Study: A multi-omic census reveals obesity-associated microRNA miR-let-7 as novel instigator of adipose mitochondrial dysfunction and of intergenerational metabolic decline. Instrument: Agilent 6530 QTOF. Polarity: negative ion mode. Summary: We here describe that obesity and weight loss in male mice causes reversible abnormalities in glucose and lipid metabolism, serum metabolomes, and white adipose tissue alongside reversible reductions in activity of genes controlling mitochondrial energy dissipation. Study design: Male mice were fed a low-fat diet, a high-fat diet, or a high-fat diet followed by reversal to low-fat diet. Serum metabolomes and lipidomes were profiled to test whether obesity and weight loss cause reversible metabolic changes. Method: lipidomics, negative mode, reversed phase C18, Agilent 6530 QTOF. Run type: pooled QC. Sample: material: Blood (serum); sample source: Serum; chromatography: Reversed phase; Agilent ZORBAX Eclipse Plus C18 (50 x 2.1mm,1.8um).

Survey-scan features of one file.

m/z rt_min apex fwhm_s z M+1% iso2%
400.146 5.63 1.3e3 14 - - -
352.213 5.63 1.1e3 18 - - -
644.530 5.63 9.6e2 4 - - -
292.027 5.64 9.6e2 7 - - -
489.279 5.64 9.4e2 16 - - -
291.007 5.67 1.4e3 10 - - -
1482.903 5.67 1.4e3 6 1 79 -
373.011 5.67 9.1e2 9 - - -
101.002 5.67 1.4e3 8 - - -
150.999 5.67 1.1e3 11 - - -
61.988 5.67 9.6e2 3 - - -
469.028 5.68 1.5e3 8 - - -
389.290 5.68 1.3e3 73 - - -
341.113 5.68 1.1e3 9 - - -
217.122 5.68 1.0e3 5 - - -
269.093 5.68 9.0e2 3 - - -
269.090 5.68 1.1e3 13 - - -
880.603 5.68 1.1e3 6 1 42 -
819.815 5.68 9.3e2 2 - - -
291.199 5.68 1.3e3 16 - - -
847.598 5.69 1.6e3 4 - - -
798.528 5.69 1.1e3 7 1 58 -
225.003 5.69 1.0e3 2 - - -
717.526 5.69 2.0e3 7 1 32 -
224.026 5.69 1.5e3 10 - - -
992.522 5.69 1.1e3 5 - - -
248.960 5.70 1.2e3 11 - - -
1035.997 5.70 1.4e3 3 - - -
375.179 5.70 1.3e3 15 1 38 -
277.186 5.70 1.2e3 19 - - -
780.519 5.70 1.1e3 6 1 49 -
910.521 5.70 1.5e3 6 1 53 -
911.521 5.70 1.2e3 2 - - -
59.098 5.70 1.1e3 51 - - -
305.218 5.70 9.7e2 2 - - -
699.515 5.71 2.2e3 8 - - -
253.030 5.71 9.0e2 5 - - -
225.006 5.71 1.1e3 5 - - -
770.577 5.71 9.7e2 2 - - -
227.201 5.72 1.2e3 14 - - -
